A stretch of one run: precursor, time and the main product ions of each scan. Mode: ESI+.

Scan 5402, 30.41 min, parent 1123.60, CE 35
[994.60, 7]
[995.65, 5]
[1037.77, 3]
[1038.63, 2]
[1065.60, 100]
[1066.61, 59]
[1067.71, 17]
[1095.64, 4]
[1096.62, 2]
[1105.63, 23]
[1106.61, 19]
[1107.59, 4]

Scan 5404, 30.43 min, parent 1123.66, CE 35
[863.67, 2]
[994.55, 7]
[995.59, 5]
[1037.78, 3]
[1038.75, 2]
[1065.59, 100]
[1066.67, 61]
[1067.65, 20]
[1095.70, 4]
[1105.61, 21]
[1106.70, 15]
[1107.71, 4]

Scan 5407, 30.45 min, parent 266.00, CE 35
[249.04, 100]

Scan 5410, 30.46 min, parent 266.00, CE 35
[249.05, 100]

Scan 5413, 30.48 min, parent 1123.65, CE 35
[994.59, 6]
[995.55, 6]
[1037.55, 2]
[1038.66, 4]
[1065.61, 100]
[1066.59, 65]
[1067.69, 19]
[1095.69, 4]
[1096.63, 3]
[1105.60, 25]
[1106.65, 16]
[1107.64, 5]

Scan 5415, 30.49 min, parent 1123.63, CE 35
[863.39, 3]
[994.57, 7]
[995.67, 4]
[1037.68, 3]
[1038.69, 2]
[1065.69, 100]
[1066.66, 63]
[1067.64, 22]
[1095.65, 3]
[1096.71, 3]
[1105.66, 21]
[1106.74, 15]
[1107.77, 5]

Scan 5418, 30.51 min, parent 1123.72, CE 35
[863.48, 3]
[864.55, 2]
[994.60, 7]
[995.64, 6]
[1037.57, 4]
[1038.53, 3]
[1061.88, 2]
[1065.62, 100]
[1066.63, 59]
[1067.64, 21]
[1095.60, 3]
[1096.66, 3]
[1105.67, 23]
[1106.65, 16]
[1107.65, 4]

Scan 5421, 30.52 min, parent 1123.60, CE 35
[863.49, 2]
[994.59, 6]
[995.58, 5]
[1037.60, 3]
[1038.60, 2]
[1065.62, 100]
[1066.63, 58]
[1067.70, 14]
[1095.69, 4]
[1096.65, 3]
[1105.62, 23]
[1106.63, 13]
[1107.67, 4]

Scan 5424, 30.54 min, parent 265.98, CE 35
[247.16, 6]
[249.07, 100]

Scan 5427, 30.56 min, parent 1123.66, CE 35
[994.56, 7]
[995.62, 5]
[1037.69, 3]
[1038.64, 2]
[1065.65, 100]
[1066.65, 56]
[1067.73, 19]
[1095.62, 3]
[1105.67, 24]
[1106.69, 16]
[1107.74, 5]

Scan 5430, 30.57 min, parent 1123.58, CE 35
[994.61, 7]
[995.62, 3]
[1037.59, 3]
[1065.60, 100]
[1066.65, 54]
[1067.66, 17]
[1095.64, 3]
[1105.64, 22]
[1106.63, 17]
[1107.66, 5]

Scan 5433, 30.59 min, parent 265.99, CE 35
[247.18, 2]
[249.07, 100]

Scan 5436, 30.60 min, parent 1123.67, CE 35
[863.43, 3]
[994.63, 7]
[995.61, 4]
[1037.63, 4]
[1038.68, 3]
[1065.61, 100]
[1066.62, 64]
[1067.70, 20]
[1095.59, 3]
[1096.64, 2]
[1105.65, 24]
[1106.69, 14]
[1107.74, 5]

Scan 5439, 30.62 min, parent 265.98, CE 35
[249.14, 100]

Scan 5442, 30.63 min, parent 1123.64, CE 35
[864.54, 2]
[994.58, 7]
[995.52, 6]
[1037.74, 4]
[1038.72, 3]
[1065.61, 100]
[1066.66, 58]
[1067.66, 17]
[1095.65, 3]
[1105.64, 23]
[1106.67, 16]
[1107.79, 4]

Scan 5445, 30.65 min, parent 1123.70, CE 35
[898.57, 2]
[994.61, 7]
[995.57, 4]
[1037.68, 4]
[1038.58, 2]
[1065.61, 100]
[1066.60, 64]
[1067.60, 21]
[1095.62, 3]
[1096.58, 3]
[1105.61, 24]
[1106.61, 17]
[1107.72, 5]

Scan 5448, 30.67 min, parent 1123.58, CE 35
[863.37, 3]
[899.73, 2]
[994.58, 6]
[995.61, 4]
[1037.74, 3]
[1038.71, 3]
[1065.62, 100]
[1066.66, 58]
[1067.59, 17]
[1095.65, 3]
[1096.51, 3]
[1105.65, 23]
[1106.64, 15]
[1107.55, 4]

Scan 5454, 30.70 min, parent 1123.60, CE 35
[863.48, 3]
[994.54, 7]
[995.64, 4]
[1037.64, 3]
[1038.68, 3]
[1065.61, 100]
[1066.60, 64]
[1067.72, 16]
[1095.59, 3]
[1096.63, 3]
[1105.64, 23]
[1106.66, 13]
[1107.75, 5]

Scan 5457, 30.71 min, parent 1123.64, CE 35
[863.47, 2]
[994.57, 8]
[995.57, 4]
[1037.64, 3]
[1038.57, 2]
[1065.61, 100]
[1066.60, 64]
[1067.66, 19]
[1095.60, 4]
[1105.66, 24]
[1106.64, 15]
[1107.72, 5]

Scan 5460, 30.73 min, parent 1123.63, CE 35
[863.45, 2]
[994.60, 8]
[995.56, 4]
[1037.61, 3]
[1038.54, 2]
[1065.60, 100]
[1066.64, 57]
[1067.64, 17]
[1095.61, 3]
[1096.62, 3]
[1105.63, 24]
[1106.70, 16]
[1107.63, 4]

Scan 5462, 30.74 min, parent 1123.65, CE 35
[863.47, 2]
[898.75, 2]
[994.62, 8]
[995.62, 5]
[1037.64, 4]
[1038.63, 2]
[1065.68, 100]
[1066.64, 65]
[1067.72, 20]
[1095.63, 4]
[1105.68, 25]
[1106.66, 17]
[1107.71, 6]

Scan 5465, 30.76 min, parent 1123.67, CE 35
[863.38, 3]
[994.58, 8]
[995.54, 5]
[1037.62, 4]
[1038.69, 2]
[1065.64, 100]
[1066.66, 66]
[1067.68, 20]
[1095.78, 3]
[1096.67, 2]
[1105.69, 30]
[1106.68, 17]
[1107.69, 5]

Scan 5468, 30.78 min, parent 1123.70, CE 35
[863.35, 2]
[994.61, 7]
[995.58, 5]
[1037.67, 3]
[1038.68, 2]
[1065.57, 100]
[1066.61, 65]
[1067.62, 21]
[1095.68, 3]
[1096.76, 2]
[1105.64, 26]
[1106.64, 15]
[1107.72, 7]

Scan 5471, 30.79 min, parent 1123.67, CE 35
[863.31, 3]
[994.58, 7]
[995.62, 5]
[1037.54, 3]
[1038.53, 3]
[1065.63, 100]
[1066.62, 62]
[1067.63, 20]
[1095.62, 5]
[1105.63, 24]
[1106.64, 17]
[1107.68, 4]

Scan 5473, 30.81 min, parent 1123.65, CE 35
[863.47, 3]
[898.53, 3]
[994.56, 6]
[995.61, 4]
[1037.64, 3]
[1038.59, 3]
[1065.64, 100]
[1066.64, 58]
[1067.63, 20]
[1095.63, 4]
[1105.65, 21]
[1106.65, 15]
[1107.75, 5]

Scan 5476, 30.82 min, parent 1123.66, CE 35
[864.43, 2]
[994.53, 7]
[995.57, 5]
[1037.65, 3]
[1038.70, 2]
[1065.62, 100]
[1066.65, 60]
[1067.70, 18]
[1095.69, 3]
[1105.67, 25]
[1106.66, 15]
[1107.74, 7]

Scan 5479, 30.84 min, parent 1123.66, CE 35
[863.43, 3]
[994.62, 7]
[995.61, 4]
[1037.57, 3]
[1038.69, 2]
[1065.66, 100]
[1066.63, 57]
[1067.64, 18]
[1095.61, 5]
[1096.60, 3]
[1105.69, 23]
[1106.66, 16]
[1107.64, 4]

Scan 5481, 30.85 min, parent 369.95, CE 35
[159.20, 2]
[177.05, 18]
[335.07, 79]
[352.74, 100]

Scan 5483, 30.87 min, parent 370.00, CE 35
[159.07, 3]
[177.00, 17]
[335.06, 79]
[352.73, 100]

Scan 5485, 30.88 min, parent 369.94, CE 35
[159.12, 3]
[177.04, 20]
[335.08, 74]
[352.74, 100]

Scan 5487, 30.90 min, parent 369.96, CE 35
[177.14, 21]
[335.13, 76]
[352.71, 100]

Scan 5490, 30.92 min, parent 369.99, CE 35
[159.11, 2]
[177.06, 16]
[335.13, 71]
[352.70, 100]

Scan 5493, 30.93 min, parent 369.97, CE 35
[159.12, 2]
[177.14, 20]
[335.10, 86]
[352.06, 11]
[352.76, 100]

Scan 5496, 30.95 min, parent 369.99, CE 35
[159.21, 2]
[177.15, 18]
[335.08, 73]
[352.71, 100]

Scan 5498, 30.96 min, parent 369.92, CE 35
[159.14, 2]
[177.00, 25]
[335.08, 100]
[352.33, 31]
[352.97, 98]

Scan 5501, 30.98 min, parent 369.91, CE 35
[159.15, 2]
[176.97, 20]
[335.10, 80]
[352.77, 100]

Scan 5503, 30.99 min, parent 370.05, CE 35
[177.14, 21]
[335.12, 86]
[352.07, 15]
[352.82, 100]
[353.83, 3]

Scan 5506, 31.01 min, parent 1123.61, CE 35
[863.44, 3]
[994.55, 6]
[995.58, 4]
[1037.62, 4]
[1038.67, 2]
[1065.63, 100]
[1066.65, 59]
[1067.72, 19]
[1095.66, 4]
[1096.68, 2]
[1105.60, 24]
[1106.66, 16]
[1107.65, 6]

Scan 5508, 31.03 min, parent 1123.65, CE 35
[864.62, 2]
[994.55, 8]
[995.58, 4]
[1037.73, 3]
[1065.66, 100]
[1066.67, 63]
[1067.76, 17]
[1095.66, 3]
[1105.69, 26]
[1106.70, 17]
[1107.70, 6]

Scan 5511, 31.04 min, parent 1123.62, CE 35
[863.48, 3]
[994.64, 7]
[995.59, 4]
[1037.61, 3]
[1038.66, 3]
[1065.61, 100]
[1066.63, 69]
[1067.62, 20]
[1095.60, 3]
[1096.68, 2]
[1105.65, 23]
[1106.65, 16]
[1107.72, 6]

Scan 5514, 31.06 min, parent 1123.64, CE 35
[863.52, 3]
[994.59, 7]
[995.60, 4]
[1037.67, 4]
[1038.68, 3]
[1065.66, 100]
[1066.65, 62]
[1067.66, 18]
[1095.65, 4]
[1105.65, 22]
[1106.67, 13]
[1107.63, 4]

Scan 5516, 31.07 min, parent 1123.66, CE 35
[863.52, 2]
[994.56, 7]
[995.51, 4]
[1037.68, 4]
[1038.67, 2]
[1065.59, 100]
[1066.60, 63]
[1067.71, 18]
[1095.56, 3]
[1096.58, 2]
[1105.61, 25]
[1106.65, 14]
[1107.68, 6]

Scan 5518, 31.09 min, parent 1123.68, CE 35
[863.41, 2]
[994.59, 7]
[995.57, 5]
[1037.71, 2]
[1065.58, 100]
[1066.58, 60]
[1067.56, 19]
[1095.61, 3]
[1105.64, 25]
[1106.65, 14]
[1107.67, 6]

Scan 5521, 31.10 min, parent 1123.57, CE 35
[863.34, 2]
[994.56, 8]
[995.66, 4]
[1037.62, 4]
[1038.55, 3]
[1065.61, 100]
[1066.59, 61]
[1067.66, 17]
[1095.60, 4]
[1105.66, 22]
[1106.67, 16]
[1107.77, 5]

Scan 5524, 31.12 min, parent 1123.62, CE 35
[863.52, 2]
[994.57, 8]
[995.60, 5]
[1037.64, 3]
[1038.62, 2]
[1065.65, 100]
[1066.67, 59]
[1067.64, 18]
[1095.65, 4]
[1096.72, 2]
[1105.69, 22]
[1106.71, 17]
[1107.70, 5]

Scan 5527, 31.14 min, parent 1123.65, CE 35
[863.45, 3]
[994.53, 8]
[995.57, 5]
[1037.69, 4]
[1038.75, 2]
[1065.61, 100]
[1066.67, 58]
[1067.72, 18]
[1095.66, 4]
[1096.70, 2]
[1105.64, 24]
[1106.68, 16]
[1107.70, 6]

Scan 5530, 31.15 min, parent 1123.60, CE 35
[863.48, 4]
[994.60, 7]
[995.63, 5]
[1037.62, 4]
[1038.52, 3]
[1065.63, 100]
[1066.66, 67]
[1067.64, 17]
[1095.68, 3]
[1096.71, 2]
[1105.68, 20]
[1106.64, 15]
[1107.70, 5]

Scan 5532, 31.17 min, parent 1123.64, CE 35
[994.57, 6]
[995.60, 4]
[1037.61, 4]
[1038.67, 2]
[1065.60, 100]
[1066.60, 59]
[1067.72, 16]
[1095.59, 4]
[1105.65, 23]
[1106.59, 16]
[1107.62, 5]

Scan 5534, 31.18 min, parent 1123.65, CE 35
[863.33, 2]
[864.50, 3]
[898.50, 3]
[994.63, 7]
[995.60, 5]
[1037.54, 4]
[1038.60, 3]
[1065.62, 100]
[1066.62, 66]
[1067.62, 19]
[1095.59, 5]
[1096.62, 3]
[1105.64, 25]
[1106.62, 16]
[1107.75, 8]

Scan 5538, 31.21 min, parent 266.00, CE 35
[249.04, 100]

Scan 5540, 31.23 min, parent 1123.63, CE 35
[863.48, 3]
[994.60, 8]
[995.67, 5]
[1037.70, 3]
[1038.63, 3]
[1065.67, 100]
[1066.63, 59]
[1067.72, 21]
[1095.58, 3]
[1105.64, 24]
[1106.66, 16]
[1107.62, 5]

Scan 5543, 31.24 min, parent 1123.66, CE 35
[994.56, 7]
[995.62, 4]
[1037.63, 4]
[1065.61, 100]
[1066.64, 58]
[1067.69, 19]
[1095.68, 3]
[1096.57, 2]
[1105.61, 23]
[1106.62, 16]
[1107.79, 6]

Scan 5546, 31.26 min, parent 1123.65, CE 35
[994.56, 7]
[995.61, 4]
[1037.74, 2]
[1038.71, 3]
[1065.61, 100]
[1066.67, 66]
[1067.64, 20]
[1095.62, 4]
[1096.65, 2]
[1105.64, 23]
[1106.69, 17]
[1107.71, 5]

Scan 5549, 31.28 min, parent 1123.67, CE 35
[898.54, 2]
[994.56, 7]
[995.67, 4]
[1037.62, 3]
[1038.63, 2]
[1065.61, 100]
[1066.59, 64]
[1067.64, 17]
[1095.62, 3]
[1105.63, 20]
[1106.68, 15]
[1107.78, 4]

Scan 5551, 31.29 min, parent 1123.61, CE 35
[863.41, 2]
[994.62, 7]
[995.56, 4]
[1037.66, 3]
[1038.62, 3]
[1065.65, 100]
[1066.64, 60]
[1067.72, 18]
[1095.64, 3]
[1105.66, 25]
[1106.73, 14]
[1107.71, 4]

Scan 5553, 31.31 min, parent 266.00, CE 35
[249.04, 100]

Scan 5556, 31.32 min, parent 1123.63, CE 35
[863.58, 2]
[994.55, 6]
[995.58, 5]
[1037.72, 2]
[1038.65, 3]
[1065.63, 100]
[1066.62, 52]
[1067.60, 17]
[1095.68, 3]
[1105.66, 23]
[1106.68, 13]
[1107.66, 5]

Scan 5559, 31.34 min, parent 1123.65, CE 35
[863.52, 2]
[898.60, 2]
[994.65, 7]
[995.65, 4]
[1037.62, 4]
[1038.89, 2]
[1065.61, 100]
[1066.69, 59]
[1067.68, 19]
[1095.71, 4]
[1096.78, 2]
[1105.64, 23]
[1106.65, 15]
[1107.74, 6]

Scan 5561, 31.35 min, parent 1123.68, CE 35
[863.48, 3]
[994.70, 7]
[995.69, 4]
[1037.61, 3]
[1038.59, 2]
[1065.67, 100]
[1066.62, 55]
[1067.63, 20]
[1095.71, 4]
[1096.68, 3]
[1105.70, 21]
[1106.65, 14]
[1107.72, 5]

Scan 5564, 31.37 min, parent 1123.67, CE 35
[863.46, 3]
[864.46, 2]
[898.60, 2]
[994.59, 6]
[995.52, 5]
[1037.66, 4]
[1038.65, 3]
[1065.56, 100]
[1066.64, 66]
[1067.72, 22]
[1095.64, 3]
[1096.63, 3]
[1105.63, 25]
[1106.67, 17]
[1107.79, 6]

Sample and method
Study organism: Lotus japonicus
Acquired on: LTQ-FT (Thermo Fisher Scientific)
Sample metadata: ecotype: MG-20; tissue: stem; organism: Lotus japonicus
Study: Metabolic profiling of flavonoids in Lotus japonicus
